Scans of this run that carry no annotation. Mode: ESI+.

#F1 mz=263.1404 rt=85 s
164.9875:80 205.1298:100 216.1065:77 219.0522:94 219.1126:70 233.1350:49 261.1274:85

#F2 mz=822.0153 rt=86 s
284.0930:14 319.1094:19 333.9159:22 510.7328:22 524.9025:17 526.3348:17 562.9547:17 601.0031:16 602.9750:18 668.9526:18 681.1893:14 708.0049:13 738.1135:16 822.0093:100

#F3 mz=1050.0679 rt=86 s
277.9551:12 283.1018:27 290.7999:13 353.0496:13 451.9120:14 635.0076:12 638.0532:11 641.8150:13 834.8538:14 922.0203:100 943.9969:11 1005.9697:31 1014.2087:11 1015.9194:12

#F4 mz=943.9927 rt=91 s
233.0811:6 283.1056:12 360.0531:8 389.0924:6 390.0984:6 415.6543:6 480.4958:9 507.5019:7 508.8559:6 540.5928:6 746.7256:6 883.8578:6 901.9985:11 943.9968:100

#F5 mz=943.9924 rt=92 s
249.1638:6 321.9626:6 386.4727:6 468.8958:5 480.4914:13 482.9191:5 489.9921:6 516.7761:7 575.2521:7 617.4130:5 648.8524:5 713.2852:5 902.0098:9 943.9888:100

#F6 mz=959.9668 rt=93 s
356.1129:10 380.9161:12 381.9122:8 424.9770:9 569.1179:8 601.9449:8 629.2023:9 656.3713:9 696.8561:9 697.9811:9 713.9747:10 770.0615:8 922.0181:10 957.9981:100

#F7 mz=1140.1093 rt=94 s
217.0998:30 283.0994:28 399.0504:15 610.7706:20 665.9271:16 676.9162:19 751.8702:15 760.1097:16 791.3292:16 830.8387:18 922.0291:20 943.9860:100 944.9758:18 945.0135:17

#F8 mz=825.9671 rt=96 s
219.1049:3 411.0772:3 463.0368:3 472.3937:3 474.0686:5 523.0829:3 559.0864:3 561.0027:3 566.0015:5 588.6062:3 645.0968:3 695.9379:4 822.0608:4 825.9651:100

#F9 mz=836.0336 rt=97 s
228.1261:9 310.9475:10 413.0295:9 428.9615:9 514.9861:16 556.1194:11 588.5183:13 641.3395:9 662.1161:12 807.9974:100 808.0737:20 808.9224:13 810.0170:10 836.0353:86

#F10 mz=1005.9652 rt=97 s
219.1056:20 283.1050:32 395.0527:19 492.8023:14 543.0262:19 553.9000:15 576.9096:16 591.7578:14 595.9203:16 835.9879:13 852.9789:20 922.0170:14 943.9910:60 1005.9709:100

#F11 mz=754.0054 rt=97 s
174.1093:20 448.0283:14 470.9220:12 493.1740:10 508.9375:10 518.0652:11 519.0302:13 529.1663:15 539.0386:13 579.9976:9 672.1791:9 711.9554:100 712.9611:13 713.9565:38

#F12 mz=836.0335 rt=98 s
220.1086:12 413.0583:10 446.9898:11 454.1210:11 460.0348:16 600.3957:13 645.2291:12 743.0862:11 746.2584:11 802.8896:9 808.0005:100 809.0146:23 819.1747:12 836.0444:70

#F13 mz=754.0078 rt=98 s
336.7665:12 337.9411:11 415.4678:16 472.1938:18 480.9757:12 493.1664:15 511.1857:12 559.9457:15 573.3141:13 581.9315:10 585.4614:16 711.9507:100 712.9506:22 713.9562:63

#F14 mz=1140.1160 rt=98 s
217.0977:51 223.0916:15 237.0600:12 250.1595:11 614.8591:17 650.7053:18 664.4781:20 733.1287:13 762.3605:13 814.1714:20 922.0090:26 922.0569:14 943.9850:100 944.9974:18

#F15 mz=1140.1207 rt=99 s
219.0166:10 550.4271:9 600.5688:10 629.8550:10 648.8285:10 771.8331:10 771.9162:10 772.8188:10 893.1472:9 922.0097:30 943.9938:100 945.0038:17 945.9982:12 1005.9440:10

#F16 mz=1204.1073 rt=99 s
237.1203:15 283.1063:46 284.1158:15 296.9857:16 297.1239:17 307.2134:15 454.8628:21 481.5147:23 657.0179:21 911.3423:18 943.9909:100 1005.9623:28 1029.9198:15 1049.5190:17

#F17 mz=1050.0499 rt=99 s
185.0467:15 196.0642:14 281.0813:16 539.4958:17 596.5248:16 707.5388:16 776.0718:14 782.9236:17 819.0992:14 834.1493:14 876.9151:19 922.0168:100 995.9305:14 1005.9681:34

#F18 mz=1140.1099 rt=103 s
215.0945:10 223.0763:10 252.8811:10 532.5473:9 600.4858:12 608.7390:12 762.2684:12 815.8603:12 876.8671:11 922.0005:15 943.9928:100 944.9885:24 1014.0038:9 1027.7976:10

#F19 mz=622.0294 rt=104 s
192.0025:11 245.9348:7 281.0968:7 345.1059:8 372.8784:8 396.9669:7 426.8395:10 477.9921:11 496.9692:8 504.7766:6 527.1487:6 538.0160:6 540.0137:23 622.0251:100

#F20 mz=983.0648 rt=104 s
345.9272:8 399.0832:8 404.0120:8 546.9407:9 563.8844:7 577.0691:9 677.8416:8 763.8790:8 836.9681:8 892.0294:13 922.0199:100 923.0145:33 943.9890:8 945.0147:8

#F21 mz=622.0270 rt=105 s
223.0896:8 290.9255:8 318.8223:9 330.9142:9 333.9671:10 395.9599:10 406.1779:8 425.0282:16 455.0284:9 491.1957:12 523.1625:9 540.0278:11 557.9965:12 622.0253:100

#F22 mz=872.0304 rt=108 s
227.0916:12 340.9153:15 448.9599:13 582.9111:11 633.5982:26 669.5760:17 683.0292:23 708.9835:11 711.5067:12 764.8955:10 829.9767:100 830.9815:14 831.9865:14 837.6699:16

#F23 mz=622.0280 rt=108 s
352.1179:10 359.0230:10 397.0335:10 408.8571:6 422.9846:7 477.9810:10 493.1491:7 494.9865:9 496.9936:8 506.9923:7 549.1163:8 564.1114:7 577.2504:10 622.0268:100

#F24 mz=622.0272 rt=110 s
204.0823:9 300.9548:14 331.9572:12 400.9337:9 420.9298:10 448.2118:12 474.7611:10 477.9871:15 481.0897:10 498.4937:13 511.1371:9 540.0005:38 602.0378:9 622.0358:100

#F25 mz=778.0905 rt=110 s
223.1149:8 395.0061:9 458.4238:11 459.1827:11 471.4972:9 508.9353:8 526.1329:9 552.1678:9 576.0099:15 597.9391:11 653.0889:8 660.0131:8 693.9951:100 694.9819:28

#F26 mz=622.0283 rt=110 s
202.0375:8 216.1357:9 270.0880:7 345.0561:8 404.4904:9 414.9432:7 431.0745:9 479.0922:7 517.0742:8 539.9944:13 558.0221:9 559.0165:7 581.2382:7 622.0291:100

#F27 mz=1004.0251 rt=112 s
424.4652:12 433.0839:15 496.7067:12 539.0228:13 605.8381:12 636.4238:11 644.9466:12 699.1370:13 745.9693:12 749.9509:12 922.0022:14 943.9938:100 944.9854:29 946.0284:11

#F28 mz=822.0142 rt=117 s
258.0821:66 343.9518:73 406.9820:40 413.0436:64 428.7924:56 577.9940:100 580.2194:58 596.8501:54 633.7986:52 664.9070:66 669.1447:40 681.7739:74 746.9398:48 789.9620:51

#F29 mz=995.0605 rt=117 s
311.1409:13 412.0403:18 471.0630:15 471.4193:16 494.1624:13 548.9914:13 653.9494:11 667.8369:12 785.7275:11 796.9495:10 901.0812:17 922.0193:100 923.0109:26 949.9578:15

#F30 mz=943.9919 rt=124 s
221.0266:6 315.0764:5 355.0957:4 424.4652:5 424.9661:5 433.9910:7 442.4839:8 451.4892:11 572.9026:6 580.9278:5 761.4135:4 901.9941:7 902.0543:4 943.9918:100

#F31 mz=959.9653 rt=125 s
263.0786:9 386.4602:8 407.4948:20 419.4995:14 442.4757:9 448.4562:8 516.8569:9 588.9280:10 702.9196:8 739.8055:8 754.7123:10 957.9947:100 958.0544:12 958.1118:13

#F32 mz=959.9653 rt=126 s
366.0564:10 370.4297:11 415.0008:11 420.0719:9 423.4606:9 433.4901:8 480.4942:23 656.0052:9 659.8251:9 687.0475:8 704.1786:9 859.1539:8 941.0047:11 957.9919:100

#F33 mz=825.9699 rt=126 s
209.0387:5 377.1511:3 520.8782:3 574.9850:4 628.4268:3 634.1194:5 653.8013:4 662.7904:4 693.9293:3 694.0012:5 713.7884:5 786.2029:3 822.0070:8 825.9660:100

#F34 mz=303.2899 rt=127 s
195.0847:36 197.9818:71 203.0743:62 251.0372:58 264.9703:53 277.1180:100 286.2785:61

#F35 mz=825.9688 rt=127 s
519.9224:5 542.8232:5 605.0099:4 608.8596:4 649.0524:5 694.9638:7 729.7080:4 743.0728:4 754.8652:4 822.0240:13 823.0229:5 824.0065:4 824.0658:4 825.9745:100

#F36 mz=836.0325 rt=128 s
286.0060:19 342.9817:13 477.9918:14 496.0322:14 519.0771:21 537.0421:14 544.1231:20 588.8369:16 640.1802:17 656.7093:12 669.1849:12 743.9756:13 807.9983:100 836.0381:67

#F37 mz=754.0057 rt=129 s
254.9725:14 412.1849:13 492.1060:12 519.3569:16 543.9631:12 545.9946:13 554.0162:12 558.9534:11 579.9401:15 598.7518:13 635.9519:13 711.9628:100 712.9539:53 713.9493:35

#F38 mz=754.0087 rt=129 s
370.1304:6 429.3379:9 449.8225:6 497.0877:7 532.8026:8 535.0306:7 560.2059:6 596.4851:10 623.0104:7 627.0858:7 655.9766:9 711.9521:100 712.9568:11 713.9648:26

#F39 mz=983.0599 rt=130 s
299.0595:16 329.9232:9 358.4152:11 415.9728:10 456.8851:9 614.9927:10 686.0101:9 737.7100:9 796.1103:9 805.3461:10 835.9008:9 922.0146:100 923.0131:38 943.9816:14

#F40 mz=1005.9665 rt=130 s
215.0347:10 228.1021:11 429.9505:17 461.0628:11 529.1094:15 597.2718:11 608.1083:11 711.9901:14 747.7929:13 784.1255:10 922.0009:10 930.2184:10 943.9873:79 1005.9591:100

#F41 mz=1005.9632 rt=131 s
451.4883:16 507.9862:17 592.8641:16 610.6702:14 719.8772:13 720.9472:14 794.8000:11 839.7914:12 922.0026:36 923.0870:12 943.9963:90 944.1551:17 985.1626:11 1005.9633:100

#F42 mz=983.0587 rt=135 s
433.0197:9 516.5132:13 526.5109:9 632.0374:13 666.5638:10 666.6987:9 666.9780:9 730.9736:10 780.9901:9 806.6666:15 821.9822:8 922.0082:100 923.0355:10 924.0562:9

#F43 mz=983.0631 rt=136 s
461.1518:8 471.1094:8 501.0588:7 619.1010:8 624.0944:9 636.9222:8 649.0017:8 688.0579:9 689.6284:9 837.1093:7 867.8901:9 922.0095:100 923.0218:20 943.9924:22

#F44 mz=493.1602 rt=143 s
212.1037:9 215.0247:15 240.1062:7 257.0558:6 299.1439:7 301.0727:100 302.0727:7 303.0730:7 304.1537:7 329.0619:7 394.0938:7 447.1505:19 465.1630:8 493.1626:28

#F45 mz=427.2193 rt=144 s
185.0939:13 195.0786:7 213.0413:8 213.0861:7 215.1406:100 223.0688:6 233.0803:14 237.1107:6 264.1265:11 286.9973:8 292.1280:6 313.2079:6 316.1927:7 335.1658:8

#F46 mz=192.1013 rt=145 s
174.0990:12 192.1047:100

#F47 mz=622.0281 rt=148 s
280.0846:15 344.1517:11 345.1697:16 371.2091:12 397.1367:12 415.6887:13 455.9859:12 472.1101:18 478.1002:13 478.9821:12 488.2289:12 507.0451:13 539.9992:22 622.0321:100

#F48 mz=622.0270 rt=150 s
231.0512:8 279.9935:9 311.0424:9 334.9750:9 383.2515:9 402.0370:9 403.1681:10 444.1998:8 475.9949:8 512.6978:9 540.0085:15 558.0259:14 595.0936:8 622.0275:100

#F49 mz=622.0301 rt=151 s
188.0081:9 316.2021:10 317.1877:8 342.9225:7 373.2497:7 416.9506:7 450.2328:7 477.9856:8 531.2090:7 558.0186:15 558.0757:9 572.0015:7 575.7350:8 622.0284:100

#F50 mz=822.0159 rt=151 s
214.0873:53 451.1066:30 527.5424:32 528.1969:33 543.0526:30 584.0353:43 595.0639:30 617.0739:25 646.1005:27 663.9138:32 689.9941:31 698.1781:30 747.0737:28 822.0153:100

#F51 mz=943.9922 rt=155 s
301.0714:9 433.4914:8 442.9854:8 453.4879:13 480.4749:8 483.1876:9 609.2194:8 627.1874:8 659.3149:11 685.1804:8 701.1317:8 713.1116:9 715.1019:9 943.9890:100

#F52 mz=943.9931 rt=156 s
380.0049:9 404.4966:15 424.4683:15 433.4698:14 481.0516:12 487.0640:9 516.1282:9 638.2312:9 730.4199:15 802.1624:11 902.0178:15 903.0072:11 904.0024:10 943.9937:100

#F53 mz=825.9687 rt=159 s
221.1129:4 313.9898:4 331.1174:4 341.0465:6 479.2574:5 533.0309:5 550.4301:5 581.7917:5 603.0170:4 742.1729:4 776.5992:5 822.0404:5 822.1531:5 825.9662:100

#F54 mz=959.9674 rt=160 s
265.1041:13 424.4969:15 433.2409:10 447.0748:14 483.0138:10 489.4840:15 500.1879:11 524.1068:10 565.0883:14 639.1749:11 666.9889:10 748.0771:11 759.1685:11 957.9895:100

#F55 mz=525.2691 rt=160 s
195.1090:23 213.1173:16 217.1178:27 244.1284:100 296.8529:14 309.1970:14 314.1638:34 315.1717:18 329.1715:15 334.9489:18 371.0374:20 415.0033:15 434.1993:20 453.0013:15

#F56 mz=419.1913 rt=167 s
173.0922:13 183.1492:12 197.0326:12 197.1591:10 211.1407:40 211.1765:15 231.0681:16 247.0917:10 283.2823:13 306.1060:100 307.1120:10 308.8061:10 404.1107:10 419.1885:44

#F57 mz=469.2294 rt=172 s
183.1452:13 187.1101:8 191.0400:7 195.0720:17 195.1548:7 213.0807:8 227.1110:7 229.1572:100 230.1613:15 241.0739:8 242.0885:8 265.1142:7 351.2237:6 364.1981:8

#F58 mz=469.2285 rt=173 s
201.1231:12 210.0735:11 216.0746:12 224.0791:10 229.1535:100 230.1514:13 241.0909:13 257.1264:12 261.0807:18 292.1241:23 341.1862:12 356.6756:15 414.1118:16 448.2268:12

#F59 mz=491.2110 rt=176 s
220.1470:13 235.0649:30 251.0860:23 251.1409:41 264.0940:14 277.0872:14 281.0733:28 286.1534:13 308.0451:13 346.9907:13 351.1716:13 378.1262:100 379.1346:20 491.2144:86

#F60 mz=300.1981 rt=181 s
169.1018:13 173.0614:12 188.0806:14 202.1073:100 216.1233:81 216.1614:15 217.1253:33 219.1954:13 223.1124:18 227.1550:15 239.0899:32 257.2507:23 267.0205:13 280.1390:14

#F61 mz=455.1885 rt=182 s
176.1192:8 215.1453:9 231.0883:8 239.0897:100 246.0571:11 295.0834:8 296.0756:8 301.0820:19 302.0658:8 326.1711:8 328.2117:8 368.6788:10 385.7039:10 453.2066:8

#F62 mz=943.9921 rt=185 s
395.4884:19 406.0019:18 424.4703:14 424.9723:18 428.1088:13 451.4963:26 508.0008:16 545.1583:15 568.9557:13 598.0567:15 613.1762:13 687.6377:16 692.2966:14 943.9901:100

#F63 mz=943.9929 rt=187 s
393.9321:10 424.9667:9 433.4855:10 444.5117:10 480.4856:15 505.4059:10 521.1451:10 576.1058:9 581.1144:9 720.1564:9 802.6812:11 819.7328:13 922.0333:9 943.9912:100

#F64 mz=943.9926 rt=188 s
330.1171:11 373.0361:13 433.4731:13 451.4854:12 465.0978:11 480.4826:10 565.9556:16 637.6032:13 648.2213:13 669.3229:14 811.6614:12 901.9823:23 902.0306:18 943.9877:100

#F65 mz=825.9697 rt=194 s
199.1084:7 353.2139:5 359.1928:5 417.1836:5 421.1138:5 435.1126:6 482.5055:6 526.0339:5 575.3227:6 595.2198:6 690.9829:5 818.4612:6 822.0140:7 825.9651:100

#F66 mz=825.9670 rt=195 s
273.0117:5 337.9075:5 339.0779:5 350.1512:5 442.2084:5 510.1101:5 538.9987:5 600.3270:5 635.0122:5 680.4682:4 690.9831:5 693.9713:6 822.0259:5 825.9660:100

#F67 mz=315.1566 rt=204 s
194.1155:22 196.9889:21 203.1454:19 217.1209:18 218.1591:21 226.0955:28 245.0645:24 262.1252:22 277.0990:22 283.0774:22 292.1246:20 293.1430:58 313.1631:41 315.1569:100

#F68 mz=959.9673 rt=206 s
207.0961:17 437.1233:17 442.4810:17 479.0568:24 522.2713:18 566.0311:17 569.0758:25 655.9080:22 668.2808:19 679.2292:20 740.2601:19 794.5317:17 880.7706:25 957.9901:100

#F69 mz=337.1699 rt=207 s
181.0780:8 189.0248:9 225.1397:8 233.0715:9 240.1122:8 273.1141:8 278.1595:8 288.1383:10 293.1394:9 315.1539:32 321.0896:8 321.1187:9 335.1550:13 337.1655:100

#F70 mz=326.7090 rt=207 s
194.0310:91 199.1493:81 199.9651:60 211.1842:63 223.0730:61 225.0984:71 228.1343:65 232.9411:66 244.1222:66 246.1234:95 248.9855:61 291.1703:59 293.1353:100 325.1620:75

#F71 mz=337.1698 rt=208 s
182.0722:13 196.0875:16 207.0607:14 212.0980:14 214.0601:15 233.0670:18 244.0977:14 277.0943:32 278.0772:15 284.1425:14 293.1468:14 315.6764:16 335.1480:34 337.1679:100

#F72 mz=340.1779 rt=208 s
175.0840:40 213.0942:48 222.1260:48 225.1047:41 234.0397:39 240.0579:56 257.2770:49 259.1192:44 271.9524:41 289.1020:46 294.1422:50 295.1780:74 305.0349:59 337.6918:100

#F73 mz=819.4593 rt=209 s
213.1262:50 214.1223:36 310.1381:15 381.2204:30 409.2084:75 410.2146:15 464.9383:15 480.2844:40 508.2772:100 509.2795:22 584.1805:16 607.3351:27 657.0001:27 660.2256:16

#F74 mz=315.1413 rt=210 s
183.0992:11 203.1047:12 209.0993:10 213.1612:9 222.1472:13 230.1099:11 241.2234:10 251.0742:10 256.1849:10 279.2035:12 298.1778:10 313.1489:14 313.2103:13 315.1379:100

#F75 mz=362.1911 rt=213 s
174.0720:54 174.0990:62 213.0852:67 218.9904:61 233.1245:65 235.1187:56 251.0799:55 251.1296:59 262.1295:54 288.1328:68 295.1685:54 296.1478:57 359.6837:100 360.2035:97

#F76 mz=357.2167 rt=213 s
168.1095:8 184.1342:13 197.1360:8 202.1093:30 216.1238:100 218.1287:8 225.0896:11 227.1026:8 237.9673:9 239.0971:10 243.1440:8 308.1475:9 325.2199:9 339.1389:8

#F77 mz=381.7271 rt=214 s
183.1114:61 193.1049:91 205.0999:51 216.0390:61 218.0991:63 239.0689:52 251.0853:92 277.1951:49 298.9742:61 311.1480:52 323.1131:56 325.9348:52 338.1664:50 359.6815:100

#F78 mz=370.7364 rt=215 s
183.0702:53 216.1756:59 221.1621:53 224.1606:55 257.1154:100 261.0549:55 267.9919:54 270.1072:57 292.9385:56 295.1326:53 307.1323:60 341.2607:81 347.1179:81 350.2532:68

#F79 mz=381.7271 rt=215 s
175.1058:26 194.1134:32 200.1616:32 221.1421:49 225.1361:29 243.1041:27 262.1290:33 271.1279:41 285.0156:25 287.0966:28 307.1540:26 333.1607:27 359.1888:100 375.2014:34

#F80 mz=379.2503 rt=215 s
194.0892:31 196.0445:21 206.0536:19 207.1037:20 240.2142:21 266.9641:19 293.1299:20 301.1480:21 337.6663:24 337.9319:22 359.1850:100 363.0964:22 376.2469:21 377.1882:25

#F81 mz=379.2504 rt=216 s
200.0537:60 214.1034:61 218.1007:100 223.0574:63 227.1051:69 269.1016:65 277.1067:80 282.1597:71 284.1311:63 289.6808:68 303.1385:70 343.1453:72 347.1385:71 359.1836:70

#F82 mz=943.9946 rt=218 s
247.1650:14 451.4912:19 473.0702:17 480.4714:15 485.7204:18 498.4931:14 507.5019:17 545.9556:14 585.6555:17 612.9579:19 691.0618:14 793.2584:14 879.6948:18 943.9926:100

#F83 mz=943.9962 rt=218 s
247.1412:19 393.2090:14 438.0423:21 443.1649:15 511.0448:14 516.4933:15 581.5335:15 583.7880:16 664.0717:20 737.0731:24 781.2097:15 813.7172:15 846.9582:16 943.9943:100

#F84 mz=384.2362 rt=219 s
178.1173:13 183.1491:44 184.1550:17 186.1138:8 202.0184:7 205.1312:100 211.0665:6 228.1285:6 230.1096:6 240.1046:6 241.1470:7 302.1620:6 327.1835:8 336.1731:6

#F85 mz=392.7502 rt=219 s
197.0365:71 201.0859:84 215.0508:72 215.1319:100 249.1219:74 258.0810:70 275.1231:85 293.1361:76 318.2408:69 322.9174:81 327.1577:78 333.1570:74 344.1313:80 391.1722:92

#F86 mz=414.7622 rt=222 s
209.0758:55 233.0814:100 235.1089:82 299.1233:60 328.1325:56 334.1163:70 359.6711:67 360.1794:59 372.6823:54 381.1955:61 382.1243:57 385.1580:55 397.1520:74 407.1923:53

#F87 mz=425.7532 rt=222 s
178.0800:34 185.0465:40 221.1363:41 225.0915:100 262.1305:40 271.1242:47 303.1059:36 328.1649:67 347.0999:39 361.1857:43 403.2292:57 403.7088:54 417.0640:35 424.2243:73

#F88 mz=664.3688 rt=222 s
229.1565:25 230.1605:14 235.1570:6 238.1210:4 284.1634:4 311.1637:7 326.2070:100 326.3338:4 327.2148:10 339.1597:4 379.1757:5 387.1833:4 460.0009:4 627.2152:4

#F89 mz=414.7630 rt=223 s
177.1376:62 180.0882:74 211.1491:61 216.1433:72 219.0971:70 228.1299:91 249.1367:70 260.1169:68 266.9995:66 282.9826:61 310.9959:66 370.2013:64 373.1957:61 406.1422:100

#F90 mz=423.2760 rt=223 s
223.0883:42 225.0887:100 227.1442:46 239.0385:45 298.1779:43 324.2030:84 331.2099:52 340.6976:43 348.0641:41 365.1467:61 376.2279:40 387.1777:45 403.2067:53 421.1624:50

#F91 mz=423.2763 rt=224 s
199.0728:46 212.0787:70 225.0905:41 226.0121:41 262.1347:60 277.0961:58 278.1772:48 301.1183:51 324.1981:86 341.2189:70 407.1742:54 421.1353:61 421.2188:100 421.2698:58

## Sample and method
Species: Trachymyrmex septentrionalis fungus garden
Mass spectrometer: maXis
Sample: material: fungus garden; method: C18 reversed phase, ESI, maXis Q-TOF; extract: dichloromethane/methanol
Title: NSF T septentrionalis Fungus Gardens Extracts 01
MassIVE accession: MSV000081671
